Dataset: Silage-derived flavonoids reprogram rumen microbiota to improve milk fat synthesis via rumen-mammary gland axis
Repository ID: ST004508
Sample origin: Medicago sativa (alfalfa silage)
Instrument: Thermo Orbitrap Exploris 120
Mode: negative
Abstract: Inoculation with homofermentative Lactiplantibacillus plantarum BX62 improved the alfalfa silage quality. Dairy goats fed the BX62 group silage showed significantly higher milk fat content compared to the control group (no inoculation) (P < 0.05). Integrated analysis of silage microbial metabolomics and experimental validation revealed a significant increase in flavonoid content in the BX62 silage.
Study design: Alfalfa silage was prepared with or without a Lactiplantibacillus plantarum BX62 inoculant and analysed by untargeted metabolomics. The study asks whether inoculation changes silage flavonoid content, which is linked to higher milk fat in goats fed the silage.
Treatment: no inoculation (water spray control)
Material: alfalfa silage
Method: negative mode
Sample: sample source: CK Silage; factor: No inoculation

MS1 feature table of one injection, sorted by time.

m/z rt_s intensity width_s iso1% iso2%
89.0241 1 3.7e7 3 - -
89.0241 3 3.6e7 4 - -
89.0241 8 3.6e7 7 - -
89.0241 15 3.5e7 9 - -
303.9999 19 9.8e6 3 25 27
585.0479 20 2.3e7 2 - -
346.0101 20 2.3e7 2 31 26
587.0466 20 1.7e7 2 43 24
586.0493 20 1.6e7 2 - -
501.0244 20 1.4e7 2 41 31
444.0379 20 9.0e6 2 - -
343.0355 20 2.0e8 2 37 28
201.0246 20 1.4e8 3 13 14
301.0253 20 1.0e8 2 32 27
485.0470 20 4.4e7 2 - -
486.0485 20 2.3e7 2 - -
487.0453 20 2.2e7 2 36 14
359.0131 20 1.7e7 2 23 11
443.0365 20 1.6e7 2 - -
217.0021 20 1.6e7 3 6 -
627.0580 20 1.0e7 2 - -
96.9597 21 7.2e7 2 - -
178.9499 21 1.4e7 2 11 14
320.9612 21 9.2e6 2 31 30
318.9915 21 2.7e7 2 31 60
276.9810 21 1.5e7 3 29 60
214.0199 21 1.3e7 2 11 15
176.9803 21 1.3e7 2 12 43
132.0297 21 9.6e7 2 4 1
317.0536 21 4.5e7 2 10 -
146.0453 21 2.6e7 4 5 -
215.0320 21 1.8e7 2 16 33
267.0712 21 1.5e7 2 10 -
193.0346 21 1.3e7 2 7 -
165.0398 22 2.4e7 3 6 -
135.0294 22 2.2e7 3 4 -
195.0502 22 1.7e7 2 7 -
199.0371 22 1.0e7 2 11 30
149.0448 22 4.4e8 8 6 1
337.0532 22 2.4e7 2 11 -
89.0240 23 3.3e8 1 - -
229.0475 23 4.3e7 3 12 33
131.0457 23 2.5e7 4 4 -
156.9902 23 1.1e7 2 4 8
88.0401 23 4.2e7 3 3 -
277.0320 23 3.3e7 3 9 7
118.0505 23 3.1e7 2 4 -
282.1183 23 1.5e7 2 11 -
223.0814 23 1.2e7 3 9 -
74.0244 23 8.2e6 3 - -
253.0918 23 1.4e8 2 11 2
193.0709 23 6.7e7 2 8 1
102.0556 23 4.4e7 2 4 -
217.0111 23 2.3e7 3 7 7
296.1339 23 1.2e7 2 13 -
114.0556 24 7.7e7 1 5 -
308.1338 24 2.0e7 1 12 -
209.0658 24 1.4e7 5 8 -
239.0762 24 8.8e6 3 9 -
283.1022 24 1.1e8 3 11 -
116.0712 24 6.7e7 1 5 -
321.0813 24 2.0e7 3 13 -
310.1495 24 1.5e7 1 14 -
241.0918 24 1.4e7 2 9 20
269.0866 24 1.3e7 2 9 -
89.0239 24 2.3e9 2 3 -
237.0605 24 3.6e7 2 8 2
173.0924 24 2.7e7 2 8 -
111.0195 24 2.1e7 1 - -
267.0710 24 1.4e7 2 12 -
128.0347 25 6.5e7 2 5 -
291.0560 25 1.6e7 2 20 13
307.0828 25 1.3e8 3 11 2
306.0865 25 3.2e7 3 - -
307.0335 25 2.7e7 2 11 -
103.0032 25 2.2e7 3 - -
215.1027 25 1.2e7 3 12 -
160.0608 25 1.2e7 4 7 -
247.0620 25 4.3e7 3 10 2
179.0553 25 2.2e7 9 - -
91.0282 25 1.6e7 4 3 -
246.0657 25 1.1e7 3 - -
221.0657 25 8.9e6 4 10 -
187.0411 26 5.8e7 2 7 1
245.1132 26 1.5e7 6 11 -
186.0447 26 1.5e7 2 6 28
174.0764 26 8.8e6 4 7 -
89.0240 26 2.2e9 3 - -
151.0255 26 1.7e7 3 5 -
87.0085 26 7.9e6 14 - -
73.0292 26 6.8e7 1 - -
99.0083 27 3.6e7 1 4 -
191.0553 27 2.1e7 3 10 -
147.0293 27 1.0e7 4 8 -
161.0448 27 1.1e8 3 7 1
175.0240 27 2.3e7 3 7 -
133.0500 27 1.1e7 4 6 -
273.0006 27 9.8e6 3 8 8
306.1182 27 9.3e6 3 12 -
117.0187 28 2.0e9 3 4 1
73.0292 28 1.3e8 2 3 -
103.0033 28 3.3e7 10 - -
132.0296 28 3.1e7 3 - -
225.0871 28 2.9e7 4 11 -
103.0396 29 1.3e8 3 5 -
132.0297 29 3.4e7 7 - -
213.1236 29 2.8e7 3 11 -
285.1081 29 9.9e6 4 10 -
90.0275 30 3.5e7 2 - -
134.0466 31 1.1e7 3 7 -
130.0868 31 8.4e7 10 6 -
116.0713 31 1.9e7 3 6 -
131.0344 31 1.7e7 5 6 -
89.0271 32 1.6e7 5 - -
117.0220 32 1.0e7 1 - -
102.0556 33 1.0e7 27 - -
118.0223 33 2.6e7 2 - -
116.0713 34 1.7e7 21 - -
88.0402 35 1.2e7 25 - -
164.0709 37 3.2e8 3 10 -
213.1236 37 9.5e7 2 10 1
225.0872 37 4.2e7 2 9 1
96.9597 37 1.9e7 40 - -
125.0351 37 1.6e7 3 6 4
229.1548 37 1.4e7 3 11 -
182.0451 37 9.8e6 2 10 -
285.1082 37 9.7e6 2 15 -
218.1025 38 5.1e7 3 9 1
89.0240 38 4.4e8 5 - -
131.0345 38 1.7e7 4 6 -
161.0813 39 1.2e7 4 8 -
114.0556 40 1.3e7 5 - -
227.1029 40 2.9e7 4 11 9
182.0048 42 1.2e7 7 12 -
89.0240 43 3.4e8 4 - -
365.0169 43 4.5e7 7 14 3
99.0084 46 2.6e7 6 4 1
117.0552 47 1.9e7 7 5 -
190.0536 48 1.9e7 5 - -
158.0816 48 1.7e7 6 8 -
89.0240 49 2.3e8 5 - -
181.0499 50 3.1e7 6 10 1
153.0187 52 5.7e7 5 7 1
216.0869 52 2.7e7 5 10 1
198.0764 52 8.8e6 4 10 -
417.1023 53 1.7e7 5 19 4
227.1392 58 3.6e7 26 - -
203.0817 59 2.0e8 13 12 1
407.1709 60 2.6e7 11 25 3
429.1528 60 1.1e7 11 24 4
89.0240 62 1.9e8 5 - -
89.0240 69 1.5e8 5 - -
327.0709 71 4.3e7 8 16 3
89.0240 74 1.4e8 8 - -
89.0240 79 1.2e8 9 - -
89.0240 91 1.1e8 6 - -
89.0241 102 9.5e7 10 - -
89.0241 110 8.6e7 7 - -
89.0240 120 8.1e7 6 - -
89.0240 128 7.7e7 6 - -
220.1005 135 1.9e7 12 9 4
188.0921 136 1.5e7 12 9 1
89.0241 142 8.0e7 7 - -
99.0084 143 5.0e7 5 4 1
145.0500 143 3.0e7 5 7 1
137.0238 148 8.1e7 7 7 -
179.0342 149 6.3e7 4 10 1
131.0708 151 4.5e7 3 - -
165.0550 151 1.2e7 4 9 -
229.0973 151 1.1e7 5 - -
253.0343 152 1.8e8 8 13 2
566.1470 152 1.2e7 3 47 -
130.9981 152 8.1e6 8 - -
181.0499 152 3.2e7 4 9 -
250.0712 153 3.7e7 8 13 1
259.0713 153 1.4e8 9 14 1
89.0240 153 8.1e7 5 - -
215.0817 153 4.0e7 14 13 -
223.0239 154 1.9e7 4 11 -
289.1183 154 1.6e7 4 15 -
597.2745 154 8.1e6 4 31 7
261.1233 155 1.3e7 4 15 -
241.1184 156 4.8e7 8 12 14
595.1650 157 8.7e6 3 28 8
299.1488 157 1.1e7 4 17 -
167.0343 158 5.6e7 4 8 -
177.0186 159 6.4e7 4 10 -
358.1756 159 8.7e6 3 21 -
131.0708 159 1.2e8 8 6 1
236.0555 159 6.9e7 27 - -
429.1420 159 1.4e7 4 21 5
257.1384 159 1.3e7 6 14 -
197.0447 160 2.4e7 4 10 -
89.0240 160 7.8e7 6 - -
137.0238 160 1.2e7 6 - -
202.1077 161 5.3e7 8 10 -
281.0655 161 1.1e7 9 - -
237.0588 161 8.7e6 26 - -
327.0709 161 6.6e7 5 15 3
579.2638 161 4.7e7 3 29 6
756.3058 161 1.0e7 3 40 12
519.2428 161 9.9e6 3 26 6
555.2195 161 1.8e7 3 25 33
255.1227 162 2.6e7 5 14 -
164.0710 162 2.1e7 14 11 -
770.3214 162 1.4e7 4 44 14
287.0661 162 4.1e7 4 14 2
192.0658 162 1.0e7 7 - -
179.0342 163 2.5e7 4 11 -
487.1340 163 7.9e6 8 29 6
206.0813 164 2.9e8 6 12 1
445.2062 164 3.8e7 3 23 4
501.1497 164 2.8e7 4 27 6
636.2641 164 1.6e7 3 34 10
421.1619 164 1.3e7 3 15 28
558.2902 164 9.7e6 3 30 6
172.0972 164 1.2e8 4 9 1
481.1811 164 2.0e7 5 25 5
130.0868 164 1.6e7 12 6 -
303.1801 164 3.3e7 3 18 2
593.1492 164 2.1e7 3 30 8
267.0863 165 1.2e7 3 14 -
230.1024 165 8.5e7 9 11 1
420.1794 165 5.3e7 5 18 3
212.0919 165 5.0e7 6 11 1
121.0289 165 1.4e7 3 - -
223.0239 165 1.3e7 5 12 -
213.0760 165 9.3e6 4 11 -
517.1545 166 2.4e7 4 26 5
281.1384 166 1.5e7 3 15 -
197.0811 166 1.2e7 4 - -
275.1027 167 2.2e7 5 16 -
529.1908 167 1.5e7 4 26 6
301.1182 167 8.2e6 3 17 -
305.0291 167 9.0e6 5 17 -
239.0914 168 4.0e7 3 14 1
165.0549 168 7.5e8 5 10 -
147.0445 168 2.2e7 4 10 -
331.1175 168 1.8e7 4 22 4
391.1746 168 9.0e6 4 28 -
679.2597 168 2.3e7 3 41 9
121.0290 169 6.2e7 3 - -
225.1123 169 4.5e7 4 13 1
639.1909 169 2.6e7 5 30 8
563.1387 169 2.4e7 3 30 7
371.0967 169 3.3e7 5 17 3
236.0918 169 2.1e7 5 14 -
252.0504 169 9.3e6 5 13 -
237.0394 171 1.8e8 6 12 1
121.0290 171 8.2e7 3 7 -
228.0868 171 1.7e7 4 13 -
494.0867 171 1.6e7 3 43 -
215.0915 172 1.0e8 6 11 1
447.0916 172 1.4e7 3 23 6
281.1383 172 9.2e6 3 19 -
305.1129 172 7.9e6 3 16 -
201.1124 172 9.7e6 4 20 -
202.1076 172 3.4e8 4 10 1
225.0759 172 9.8e7 3 12 1
264.0866 172 6.2e7 5 15 2
246.0761 172 2.6e7 5 16 -
405.2226 172 1.3e7 4 22 -
227.1279 172 7.9e6 3 11 -
305.0688 173 4.2e7 5 13 2
135.0445 173 2.5e7 1 - -
197.0811 173 1.2e7 4 - -
89.0240 173 7.6e7 13 - -
349.0581 173 5.1e8 4 15 4
157.0863 173 2.3e7 3 10 -
135.0447 174 5.4e7 2 9 -
93.0342 174 3.3e7 1 - -
375.1431 174 1.1e7 4 23 -
195.0653 174 5.8e8 3 11 1
391.1384 174 1.8e7 2 21 -
533.1282 174 1.3e7 3 26 5
571.2165 174 9.2e6 3 33 -
385.1150 174 3.2e7 6 18 -
137.0237 175 1.5e9 2 - -
585.1958 175 8.5e6 3 33 10
283.1539 176 8.7e6 4 20 -
93.0342 176 5.5e7 2 7 -
297.0367 176 1.2e7 4 16 -
389.1225 176 4.9e7 4 21 -
137.0292 176 1.2e7 6 - -
138.0270 177 1.3e8 6 7 1
223.0602 177 1.4e7 3 12 -
667.1851 177 8.8e6 6 33 -
516.0996 178 1.4e8 4 52 -
397.1864 178 1.8e7 3 23 -
387.0918 178 1.3e7 4 17 -
137.0167 178 1.2e7 5 - -
1033.2063 178 1.1e7 4 50 16
217.1072 179 2.2e7 3 10 -
236.0918 179 3.0e8 4 13 1
473.1911 179 1.4e7 3 28 -
245.0921 179 3.1e8 6 15 1
579.1713 179 4.7e7 4 31 6
279.1226 179 3.7e7 3 15 -
262.1107 179 3.6e7 8 12 5
526.1812 179 2.7e7 3 28 6
289.0817 179 2.2e7 5 16 -
306.1004 179 1.0e7 6 - -
153.0185 180 2.1e7 1 - -
1003.1960 180 1.2e7 6 50 16
484.2536 180 7.9e6 3 30 -
247.1540 180 9.9e7 3 12 2
203.0817 180 3.0e7 7 11 -
197.0811 180 3.6e7 5 11 -
973.1854 180 1.4e7 3 43 -
405.1748 180 1.1e7 3 20 -
193.0498 181 5.4e7 3 11 -
204.0657 181 5.1e7 3 12 -
275.0662 181 3.7e7 10 14 2
405.1539 181 9.0e6 3 25 -
163.0394 181 2.8e7 3 10 -
173.0811 181 1.4e7 3 8 -
221.0844 181 1.1e7 4 9 10
623.1234 182 1.8e7 3 30 8
154.0219 182 3.7e7 2 - -
491.1752 182 8.8e6 4 22 -
285.1696 183 1.9e7 4 18 -
261.1333 183 1.6e7 3 13 -
329.0267 183 1.1e7 5 18 -
789.2220 184 7.9e7 4 41 12
301.0341 184 3.5e7 3 18 2
259.1540 184 1.5e7 3 15 -
159.1019 184 1.0e7 3 - -
623.1595 184 2.5e7 3 30 8
421.0760 184 1.1e7 5 44 -
345.1077 184 9.2e6 4 17 -
153.0186 184 6.9e8 7 8 1
513.1962 184 8.7e6 3 - -
315.1800 185 1.9e7 4 16 -
101.0604 185 9.0e6 3 - -
239.1279 185 5.6e7 4 14 1
203.1280 185 1.7e7 3 11 -
275.1026 185 1.6e7 3 17 -
295.0481 185 9.4e6 16 - -
443.0891 185 6.6e7 4 47 -
887.1856 185 4.0e7 4 44 14
555.2217 185 1.4e7 4 35 -
494.0864 185 8.1e6 5 53 -
406.0707 186 1.4e7 4 39 -
387.1644 186 1.1e7 3 20 17
481.0760 186 2.0e7 3 27 6
357.1328 187 2.0e7 3 22 -
325.0916 187 2.4e7 4 18 3
217.1072 187 3.8e7 4 11 -
516.0996 188 1.9e8 4 48 -
471.0840 188 5.8e7 4 47 -
361.1643 188 2.2e7 3 24 5
491.1752 188 1.1e7 4 23 8
593.1492 188 8.5e6 6 33 9
1033.2063 188 1.6e7 4 54 14
359.1485 188 1.3e7 4 25 -
333.0603 188 1.0e7 3 20 -
607.1285 188 8.2e6 3 33 -
505.0969 188 1.3e8 3 25 6
329.1381 188 1.6e7 4 23 -
409.0430 188 9.0e6 4 18 -
271.1540 189 3.9e7 9 17 -
319.2113 189 1.1e7 7 - -
621.1803 189 8.2e6 3 36 12
261.1333 189 1.1e7 4 13 -
515.1177 189 1.1e7 9 - -
499.1441 189 1.0e7 3 26 -
361.2216 189 5.7e7 6 20 -
526.1205 189 8.4e6 5 55 -
428.0838 190 8.7e7 5 45 -
857.1750 190 6.5e7 5 42 12
513.1959 190 5.9e7 3 27 6
229.1435 190 5.4e7 3 12 -
292.1212 190 1.5e7 3 14 -
317.1130 190 1.5e7 3 17 -
551.1387 190 9.2e6 4 28 -
451.0653 190 1.2e7 3 27 -
583.2167 191 1.9e7 3 34 -
1003.1957 191 1.9e7 5 55 16
501.0944 191 2.1e8 5 48 -
283.0846 191 1.4e7 6 11 -
447.0916 191 1.3e7 3 27 6
217.1436 191 1.1e7 3 13 -
585.2322 191 9.7e6 3 32 -
185.0811 192 2.1e7 3 11 -
399.0804 192 1.3e7 4 45 -
563.1386 192 1.1e7 3 28 -
403.1592 192 1.1e7 3 20 -
287.1488 192 3.9e8 3 15 2
373.1276 192 1.0e7 3 21 -
736.3316 192 8.3e6 3 81 -
973.1855 193 1.6e7 7 48 16
334.1681 193 2.0e7 3 15 4
281.1383 193 1.2e7 5 16 -
632.2843 193 1.2e7 3 70 -
486.0893 193 1.6e8 7 48 -
241.1071 193 2.4e7 3 14 -
359.2060 193 1.4e7 16 - -
319.0844 193 8.4e6 8 19 -
231.1228 194 3.7e7 2 11 -
403.1747 194 1.2e7 3 24 7
